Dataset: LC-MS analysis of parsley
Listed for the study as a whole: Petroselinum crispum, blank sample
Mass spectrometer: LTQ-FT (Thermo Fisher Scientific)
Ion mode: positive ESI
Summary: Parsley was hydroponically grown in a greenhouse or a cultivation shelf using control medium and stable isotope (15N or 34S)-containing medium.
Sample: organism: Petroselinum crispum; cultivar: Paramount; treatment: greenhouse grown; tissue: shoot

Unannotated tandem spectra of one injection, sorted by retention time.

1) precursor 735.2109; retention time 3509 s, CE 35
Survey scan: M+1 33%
peak_list <- data.frame(mass = c(271.0286, 433.1143, 519.0933, 649.0161),
  h = c(100, 5, 53, 8))

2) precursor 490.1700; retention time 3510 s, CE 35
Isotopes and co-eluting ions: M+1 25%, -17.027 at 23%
peak_list <- data.frame(mass = c(148.9666, 188.8437, 217.0074, 225.1379, 243.2807, 256.1259, 256.8777, 269.8590, 276.8745, 321.2485, 329.0203, 334.1553, 345.0871, 369.1376, 369.8481, 371.0431, 374.9290, 387.0650, 427.2243, 429.4366, 431.4585, 454.1756, 455.3253, 458.6810, 472.1155, 473.0797, 474.1822, 483.0124),
  h = c(10, 13, 7, 14, 11, 48, 11, 20, 9, 11, 9, 15, 8, 10, 12, 20, 8, 10, 7, 10, 7, 16, 20, 9, 12, 100, 15, 9))

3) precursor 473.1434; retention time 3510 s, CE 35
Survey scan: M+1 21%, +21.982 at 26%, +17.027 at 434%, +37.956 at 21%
peak_list <- data.frame(mass = c(147.9823, 165.0006, 264.2109, 268.2027, 270.9010, 279.3281, 280.8163, 295.3018, 319.2831, 327.2910, 328.1313, 332.7684, 338.7826, 368.3810, 385.2534, 413.1595, 414.3605, 415.2480, 419.3935, 429.4450, 436.0612, 439.1178, 441.1151, 447.8124, 454.2196, 455.1443, 456.8554, 463.2408),
  h = c(22, 17, 14, 15, 17, 25, 26, 18, 28, 15, 13, 14, 29, 19, 23, 12, 19, 25, 24, 39, 18, 32, 20, 41, 100, 39, 23, 38))

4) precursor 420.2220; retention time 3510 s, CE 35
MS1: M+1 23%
peak_list <- data.frame(mass = c(127.0256, 137.0739, 231.0903, 248.9811, 283.9548, 318.9081, 385.0226, 402.2847),
  h = c(4, 48, 14, 37, 100, 7, 7, 15))

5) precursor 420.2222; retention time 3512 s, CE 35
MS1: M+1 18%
peak_list <- data.frame(mass = c(137.0657, 230.9366, 248.2098, 248.9283, 284.0637, 318.8669, 357.1503, 402.2186),
  h = c(64, 18, 23, 62, 100, 6, 6, 17))

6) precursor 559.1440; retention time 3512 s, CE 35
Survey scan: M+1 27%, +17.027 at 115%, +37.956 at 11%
peak_list <- data.frame(mass = c(237.0301, 238.2877, 263.1847, 295.0742, 311.0968, 327.3603, 345.4116, 385.1183, 390.1968, 394.9771, 423.9181, 426.4773, 427.3688, 433.4868, 436.8804, 454.0934, 468.8558, 477.0299, 505.3976, 512.2031, 515.0890, 517.3793, 526.1155, 527.2261, 528.5748, 537.0788, 540.2712, 541.2790),
  h = c(25, 32, 51, 20, 25, 17, 25, 18, 16, 100, 30, 31, 18, 14, 22, 21, 21, 63, 37, 15, 33, 36, 32, 20, 27, 40, 27, 95))

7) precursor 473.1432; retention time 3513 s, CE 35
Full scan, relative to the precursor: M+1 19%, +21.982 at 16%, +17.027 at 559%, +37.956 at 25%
peak_list <- data.frame(mass = c(139.1164, 182.9647, 209.1133, 209.8023, 223.2342, 233.2778, 252.9490, 259.3097, 293.1312, 296.9744, 302.3284, 311.1343, 334.3459, 348.8885, 359.2670, 373.9828, 387.2326, 392.0672, 413.2769, 427.1792, 429.6608, 436.3903, 440.7314, 445.1481, 455.0805, 455.8242, 456.8840, 463.6521),
  h = c(12, 15, 8, 10, 25, 8, 19, 8, 14, 17, 15, 8, 48, 12, 13, 10, 20, 13, 18, 11, 14, 27, 15, 14, 100, 49, 17, 75))

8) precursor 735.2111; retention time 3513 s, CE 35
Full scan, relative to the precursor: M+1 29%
peak_list <- data.frame(mass = c(271.0652, 272.0533, 273.0851, 434.0699, 489.1556, 519.1163, 520.1025, 521.1248, 650.1791, 651.0734),
  h = c(100, 76, 37, 6, 5, 21, 47, 53, 6, 10))

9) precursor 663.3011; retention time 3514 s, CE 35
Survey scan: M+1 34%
peak_list <- data.frame(mass = c(448.2405, 474.1953, 492.0291, 506.1688, 587.1709, 613.2384, 627.3229, 631.1810, 645.1774),
  h = c(12, 8, 10, 17, 4, 13, 6, 100, 5))

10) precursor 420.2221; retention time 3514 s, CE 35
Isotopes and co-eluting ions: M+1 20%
peak_list <- data.frame(mass = c(127.0444, 136.9518, 153.9380, 230.9603, 248.2912, 249.0508, 284.0911, 319.2277, 367.2008, 371.0782, 384.9636, 402.1740),
  h = c(9, 48, 8, 13, 12, 40, 100, 6, 4, 6, 4, 11))

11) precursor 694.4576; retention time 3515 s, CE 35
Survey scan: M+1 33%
peak_list <- data.frame(mass = c(209.1472, 249.0190, 265.2137, 266.1876, 278.9052, 292.9688, 297.0851, 310.2534, 322.9393, 336.9126, 353.9923, 366.8563, 380.9645, 385.2963, 398.0954, 410.9868, 424.9789, 429.3085, 442.2814, 468.9535, 486.3915, 504.4016, 613.1163, 650.1628, 658.4066, 662.0735, 675.7488, 676.3984),
  h = c(18, 56, 23, 15, 53, 45, 32, 16, 48, 44, 16, 50, 95, 21, 21, 34, 87, 25, 12, 100, 39, 13, 23, 18, 27, 25, 20, 73))

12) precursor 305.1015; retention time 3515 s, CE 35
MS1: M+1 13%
peak_list <- data.frame(mass = c(202.9839),
  h = c(100))

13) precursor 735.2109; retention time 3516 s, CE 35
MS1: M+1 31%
peak_list <- data.frame(mass = c(271.0703, 272.0945, 273.1287, 477.1830, 489.2938, 519.0904, 520.1381, 521.1315, 649.9308, 650.9985),
  h = c(100, 73, 32, 4, 6, 21, 42, 54, 5, 11))

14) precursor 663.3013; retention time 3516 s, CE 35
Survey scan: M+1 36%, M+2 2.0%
peak_list <- data.frame(mass = c(448.2409, 474.1603, 492.1175, 506.1278, 587.1843, 595.3299, 613.2209, 627.3548, 631.2304),
  h = c(11, 7, 8, 18, 4, 5, 13, 6, 100))

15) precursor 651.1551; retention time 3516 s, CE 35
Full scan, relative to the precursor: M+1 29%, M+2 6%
peak_list <- data.frame(mass = c(271.0931, 433.1227, 519.1484, 565.0491),
  h = c(100, 5, 62, 7))

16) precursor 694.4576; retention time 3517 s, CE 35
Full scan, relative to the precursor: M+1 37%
peak_list <- data.frame(mass = c(234.9298, 248.8367, 265.1644, 266.0783, 278.8847, 293.2104, 309.1982, 310.2557, 322.9093, 336.3780, 337.0431, 341.0084, 354.1992, 366.8577, 380.7901, 385.0857, 398.3271, 411.0488, 424.8839, 429.2098, 442.1208, 469.0867, 485.6658, 486.3196, 513.1371, 661.7791, 662.4191, 676.0536),
  h = c(27, 11, 36, 38, 34, 25, 21, 24, 62, 12, 41, 15, 21, 37, 43, 11, 16, 55, 72, 18, 40, 100, 14, 14, 45, 11, 21, 80))

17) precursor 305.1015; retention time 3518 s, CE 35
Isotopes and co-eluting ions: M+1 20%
peak_list <- data.frame(mass = c(202.9919),
  h = c(100))

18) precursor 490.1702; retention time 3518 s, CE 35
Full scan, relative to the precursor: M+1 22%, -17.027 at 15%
peak_list <- data.frame(mass = c(184.0919, 209.8938, 256.0770, 278.8466, 317.0991, 318.1945, 328.2214, 342.1652, 343.2791, 347.1754, 353.0683, 369.1462, 371.4424, 372.2555, 390.0715, 398.3349, 410.4561, 428.3102, 436.3732, 448.3642, 454.3659, 455.1371, 460.2930, 462.1331, 471.2022, 472.1537, 473.2324, 476.1038),
  h = c(5, 13, 15, 5, 8, 7, 6, 6, 17, 10, 13, 6, 11, 6, 8, 7, 13, 16, 5, 5, 38, 6, 5, 10, 7, 75, 100, 5))

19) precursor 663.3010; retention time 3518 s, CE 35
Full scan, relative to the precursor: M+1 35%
peak_list <- data.frame(mass = c(448.2695, 474.2610, 492.0128, 506.2528, 587.3308, 595.3372, 613.2874, 627.2367, 631.1902),
  h = c(11, 7, 9, 17, 4, 5, 15, 7, 100))

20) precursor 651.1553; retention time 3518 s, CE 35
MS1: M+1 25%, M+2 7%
peak_list <- data.frame(mass = c(271.0631, 433.1327, 519.0638, 565.1130),
  h = c(100, 4, 57, 5))

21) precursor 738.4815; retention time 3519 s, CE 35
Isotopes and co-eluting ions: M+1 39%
peak_list <- data.frame(mass = c(271.0403, 272.0425, 273.0814, 274.1869, 278.9039, 292.9946, 322.8366, 336.9613, 354.2070, 366.7164, 380.8696, 398.2910, 410.9413, 425.0179, 429.3828, 434.1569, 468.9564, 478.1695, 519.0961, 520.1934, 521.1663, 522.1161, 651.8090, 720.1442),
  h = c(76, 100, 55, 26, 6, 4, 6, 7, 7, 8, 12, 11, 5, 14, 9, 5, 6, 5, 12, 36, 43, 56, 18, 6))

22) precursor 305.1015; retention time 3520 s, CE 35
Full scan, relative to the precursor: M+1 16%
peak_list <- data.frame(mass = c(202.9679),
  h = c(100))

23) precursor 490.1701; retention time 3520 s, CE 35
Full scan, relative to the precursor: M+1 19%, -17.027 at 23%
peak_list <- data.frame(mass = c(149.1335, 210.0684, 219.0181, 232.9320, 252.0815, 255.1781, 256.3124, 300.2728, 321.1902, 328.2415, 343.1398, 344.2813, 357.9044, 392.6799, 397.2199, 420.2654, 427.0942, 428.4773, 430.2949, 454.5190, 459.3798, 462.1483, 472.1461, 473.1425, 480.6859),
  h = c(5, 11, 6, 6, 12, 8, 4, 5, 5, 5, 33, 5, 8, 12, 7, 5, 6, 10, 8, 9, 4, 4, 82, 100, 13))

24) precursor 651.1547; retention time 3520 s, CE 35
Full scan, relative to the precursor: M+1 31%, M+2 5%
peak_list <- data.frame(mass = c(271.0508, 433.1519, 519.0507, 565.0522),
  h = c(100, 5, 63, 6))

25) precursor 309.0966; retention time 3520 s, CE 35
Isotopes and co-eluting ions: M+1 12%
peak_list <- data.frame(mass = c(119.0513, 146.9760, 199.1607, 203.1258, 213.1067, 217.0793, 227.0796, 245.1755, 263.1380, 273.3386, 290.2399, 291.1687),
  h = c(4, 73, 7, 29, 100, 9, 6, 8, 8, 5, 6, 36))

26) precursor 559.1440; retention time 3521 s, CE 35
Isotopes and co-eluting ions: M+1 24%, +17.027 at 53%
peak_list <- data.frame(mass = c(211.2461, 296.3570, 302.3520, 311.8515, 333.8561, 359.3554, 367.2727, 377.1456, 378.0127, 395.3099, 396.1407, 402.0518, 413.1276, 432.4324, 448.4629, 458.4606, 473.2014, 479.5532, 514.2215, 515.4128, 516.2506, 516.8701, 525.3027, 527.4595, 541.3375, 542.2936, 543.1491, 550.7057),
  h = c(10, 10, 10, 13, 20, 10, 16, 16, 11, 76, 93, 10, 12, 15, 12, 26, 16, 18, 13, 19, 22, 37, 11, 14, 100, 76, 46, 70))

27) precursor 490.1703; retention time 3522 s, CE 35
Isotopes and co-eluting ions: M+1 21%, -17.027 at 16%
peak_list <- data.frame(mass = c(165.0760, 179.1094, 222.2797, 223.8914, 225.0391, 248.9456, 252.0814, 256.1627, 309.0597, 341.2245, 352.6820, 371.9549, 388.7055, 396.9691, 421.0827, 428.1584, 444.4421, 454.1384, 462.2647, 471.0594, 472.1878, 473.2302),
  h = c(5, 6, 5, 6, 6, 5, 5, 5, 8, 9, 9, 8, 5, 4, 4, 5, 9, 6, 10, 19, 70, 100))

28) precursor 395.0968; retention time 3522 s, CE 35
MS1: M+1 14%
peak_list <- data.frame(mass = c(118.9697, 147.0161, 231.0397, 291.1393, 377.2585),
  h = c(6, 100, 8, 12, 17))

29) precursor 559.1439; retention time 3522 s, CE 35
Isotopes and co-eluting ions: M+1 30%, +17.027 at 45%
peak_list <- data.frame(mass = c(182.8082, 221.1274, 231.1383, 274.2793, 311.0751, 339.2751, 341.2971, 390.2502, 394.8830, 395.9649, 410.3024, 411.4563, 418.9495, 435.2635, 435.9277, 468.4215, 479.3394, 496.4028, 515.2774, 519.1063, 523.9141, 524.6506, 531.0168, 541.1631, 541.7681, 542.4301, 543.2204, 543.8674),
  h = c(12, 17, 30, 11, 15, 11, 9, 10, 21, 100, 11, 13, 22, 15, 13, 8, 41, 10, 42, 23, 10, 14, 34, 76, 14, 53, 14, 15))

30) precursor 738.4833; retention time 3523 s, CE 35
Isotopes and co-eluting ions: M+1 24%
peak_list <- data.frame(mass = c(253.2629, 271.0930, 272.0436, 273.0653, 274.1161, 278.9466, 292.8567, 323.0331, 336.9798, 354.0278, 367.1803, 380.9316, 398.2571, 410.9478, 425.1769, 429.2571, 469.0960, 473.1619, 478.1027, 512.9939, 519.1620, 520.1682, 521.1260, 522.1407, 606.0244, 651.5954, 652.2712, 720.2740),
  h = c(5, 97, 100, 59, 22, 6, 7, 8, 12, 9, 10, 9, 13, 8, 9, 9, 23, 6, 6, 7, 9, 43, 48, 59, 6, 8, 12, 8))

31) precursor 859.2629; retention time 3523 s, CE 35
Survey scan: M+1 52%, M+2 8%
peak_list <- data.frame(mass = c(271.1179, 433.0562, 519.0456, 611.3228),
  h = c(77, 8, 100, 6))

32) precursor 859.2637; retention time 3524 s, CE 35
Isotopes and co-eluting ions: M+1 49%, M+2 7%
peak_list <- data.frame(mass = c(271.0521, 433.0464, 519.1320, 611.2093),
  h = c(72, 9, 100, 10))

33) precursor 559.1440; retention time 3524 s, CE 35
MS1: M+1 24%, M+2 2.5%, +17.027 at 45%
peak_list <- data.frame(mass = c(207.2382, 231.1323, 231.8553, 285.1302, 309.1104, 316.9741, 337.0928, 369.2527, 371.0673, 390.3135, 395.1927, 396.0764, 399.1199, 401.0797, 409.9768, 411.0418, 415.3168, 457.1389, 471.1644, 487.9645, 499.3510, 514.2167, 523.0680, 531.3630, 541.2224, 542.1575, 543.1896, 550.8474),
  h = c(9, 22, 10, 19, 13, 7, 9, 17, 9, 8, 13, 100, 10, 8, 12, 9, 16, 11, 9, 11, 11, 16, 10, 34, 37, 59, 18, 7))

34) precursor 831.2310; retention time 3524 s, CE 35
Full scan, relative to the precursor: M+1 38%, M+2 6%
peak_list <- data.frame(mass = c(286.0983, 301.1089),
  h = c(9, 100))

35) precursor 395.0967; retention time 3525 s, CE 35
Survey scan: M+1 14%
peak_list <- data.frame(mass = c(118.9788, 146.9468, 165.0168, 231.0573, 291.1100, 377.2007),
  h = c(5, 100, 4, 11, 11, 13))

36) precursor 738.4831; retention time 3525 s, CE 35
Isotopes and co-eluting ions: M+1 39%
peak_list <- data.frame(mass = c(271.0635, 272.2143, 273.1539, 274.0518, 279.0925, 310.1521, 322.9653, 337.0264, 354.1611, 367.1464, 385.0656, 410.9205, 425.0316, 429.2433, 433.1115, 468.8709, 473.3169, 478.0795, 486.3053, 513.1775, 519.1320, 520.1542, 521.0729, 522.1423, 530.3186, 652.2337, 694.2195, 720.4041),
  h = c(78, 100, 47, 30, 11, 7, 5, 13, 5, 7, 6, 7, 14, 7, 7, 10, 8, 5, 5, 11, 8, 27, 34, 61, 7, 13, 5, 5))

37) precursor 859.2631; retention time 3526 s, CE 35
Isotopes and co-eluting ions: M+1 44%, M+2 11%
peak_list <- data.frame(mass = c(270.9736, 433.0662, 519.0947, 611.2546),
  h = c(66, 9, 100, 7))

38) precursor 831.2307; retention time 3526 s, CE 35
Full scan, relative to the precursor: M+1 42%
peak_list <- data.frame(mass = c(286.1133, 301.0560),
  h = c(8, 100))

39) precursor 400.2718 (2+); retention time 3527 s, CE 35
peak_list <- data.frame(mass = c(131.0844, 147.0569, 175.0616, 190.8927, 235.0973, 253.1368, 262.3406, 278.8897, 292.9888, 297.0753, 314.2745, 323.0944, 337.0301, 341.1918, 358.2569, 380.9949, 382.4157, 383.2098, 385.2190, 429.1755, 446.2022, 486.2675, 490.2636, 534.3345),
  h = c(6, 50, 7, 12, 7, 6, 6, 7, 7, 9, 15, 5, 8, 23, 64, 11, 9, 34, 54, 10, 100, 6, 44, 4))

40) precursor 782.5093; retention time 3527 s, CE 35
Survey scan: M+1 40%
peak_list <- data.frame(mass = c(265.1084, 271.0481, 279.1208, 282.9229, 297.2366, 309.0936, 310.2020, 322.8286, 336.8124, 341.3038, 354.1551, 367.1761, 381.0214, 398.3762, 402.2155, 411.1239, 425.1176, 426.7360, 428.9754, 442.3406, 469.0064, 473.0632, 486.2429, 512.7262, 530.4989, 698.1763, 706.2791, 764.3276),
  h = c(17, 44, 23, 12, 19, 31, 15, 26, 39, 22, 34, 20, 62, 30, 18, 12, 66, 14, 16, 32, 100, 22, 16, 49, 13, 18, 15, 40))

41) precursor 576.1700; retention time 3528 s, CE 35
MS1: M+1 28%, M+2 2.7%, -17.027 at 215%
peak_list <- data.frame(mass = c(255.0463, 359.0015, 395.0482, 557.2271, 558.3123),
  h = c(6, 4, 100, 6, 17))

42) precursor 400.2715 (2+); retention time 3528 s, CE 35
peak_list <- data.frame(mass = c(131.0416, 132.9844, 147.0656, 174.9910, 190.8978, 234.9403, 253.0851, 265.0725, 270.1805, 279.0263, 292.9672, 297.2308, 314.1772, 322.9545, 336.9809, 341.2988, 358.2362, 380.9156, 382.4050, 383.2165, 385.1432, 429.2288, 446.2597, 486.3098, 490.2964, 534.5041),
  h = c(7, 5, 47, 11, 14, 6, 6, 5, 4, 8, 8, 14, 21, 6, 13, 20, 65, 9, 13, 34, 59, 6, 100, 8, 65, 6))

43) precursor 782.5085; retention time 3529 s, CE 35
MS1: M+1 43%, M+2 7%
peak_list <- data.frame(mass = c(252.9137, 265.1113, 271.0540, 279.0706, 310.0290, 323.0721, 336.8381, 354.1492, 362.1715, 366.6882, 381.0596, 385.1966, 398.2439, 402.3557, 424.9572, 429.1519, 442.2845, 455.2220, 469.0823, 486.1475, 513.1711, 517.1162, 530.1381, 707.3437, 738.2114, 752.9866, 764.3273, 766.1837),
  h = c(31, 30, 33, 32, 13, 30, 41, 36, 12, 25, 60, 13, 51, 15, 100, 24, 68, 18, 56, 61, 39, 22, 18, 12, 13, 20, 25, 17))

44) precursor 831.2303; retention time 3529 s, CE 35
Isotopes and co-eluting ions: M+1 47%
peak_list <- data.frame(mass = c(286.0215, 301.0456),
  h = c(9, 100))

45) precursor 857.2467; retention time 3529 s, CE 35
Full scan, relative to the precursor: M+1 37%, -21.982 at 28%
peak_list <- data.frame(mass = c(271.1741, 433.0968, 519.1260, 609.2785, 838.9274),
  h = c(60, 8, 100, 5, 7))

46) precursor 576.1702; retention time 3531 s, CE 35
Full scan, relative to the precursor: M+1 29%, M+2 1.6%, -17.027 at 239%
peak_list <- data.frame(mass = c(271.1440, 395.1788, 541.2253, 557.2567, 558.0947, 558.9205),
  h = c(5, 100, 5, 9, 12, 6))

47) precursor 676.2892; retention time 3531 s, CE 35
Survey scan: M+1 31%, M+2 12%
peak_list <- data.frame(mass = c(203.1511, 307.0601, 309.1279, 313.0912, 326.2310, 383.3138, 408.2053, 410.2533, 413.2974, 426.1928, 429.2358, 436.1656, 454.1578, 455.2976, 493.2392, 511.2804, 529.1329, 547.1391, 583.2466, 601.2699, 640.1953, 643.2745, 657.3647, 658.2906),
  h = c(6, 7, 10, 11, 12, 4, 13, 6, 5, 7, 7, 16, 14, 4, 6, 56, 100, 61, 9, 42, 13, 4, 8, 43))

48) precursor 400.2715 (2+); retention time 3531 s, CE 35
peak_list <- data.frame(mass = c(130.9874, 133.1516, 147.0016, 175.1015, 177.0861, 190.9802, 234.9255, 253.1351, 262.0649, 270.1115, 278.9377, 292.9137, 297.2174, 314.1857, 322.9821, 337.0592, 341.0913, 358.2148, 381.1023, 382.1596, 383.1147, 385.1524, 429.2102, 442.2287, 446.3323, 473.2776, 490.3401, 534.3483),
  h = c(8, 4, 52, 11, 5, 15, 10, 8, 7, 4, 6, 8, 13, 16, 6, 12, 24, 60, 13, 10, 36, 55, 14, 5, 100, 5, 70, 12))

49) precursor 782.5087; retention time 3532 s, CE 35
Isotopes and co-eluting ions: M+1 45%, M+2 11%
peak_list <- data.frame(mass = c(234.9715, 265.0609, 271.1063, 292.9584, 309.2073, 310.2058, 322.9753, 336.8987, 341.1205, 354.0238, 366.9715, 380.9914, 385.0995, 398.1991, 402.1873, 411.1334, 424.7501, 429.2191, 442.0654, 469.0289, 512.9932, 649.9696, 650.8821, 653.3221, 683.5370, 696.1611, 738.3132, 764.0757),
  h = c(23, 29, 50, 30, 23, 29, 60, 62, 35, 47, 29, 62, 23, 39, 25, 54, 55, 44, 35, 100, 49, 21, 18, 38, 16, 17, 20, 34))

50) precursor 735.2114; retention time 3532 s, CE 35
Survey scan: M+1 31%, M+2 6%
peak_list <- data.frame(mass = c(271.0123, 433.1425, 475.1062, 487.1789, 519.1475, 649.0870),
  h = c(100, 4, 4, 4, 53, 8))

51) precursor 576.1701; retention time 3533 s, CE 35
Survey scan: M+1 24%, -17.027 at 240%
peak_list <- data.frame(mass = c(394.9996, 557.3868, 558.2593),
  h = c(100, 10, 23))
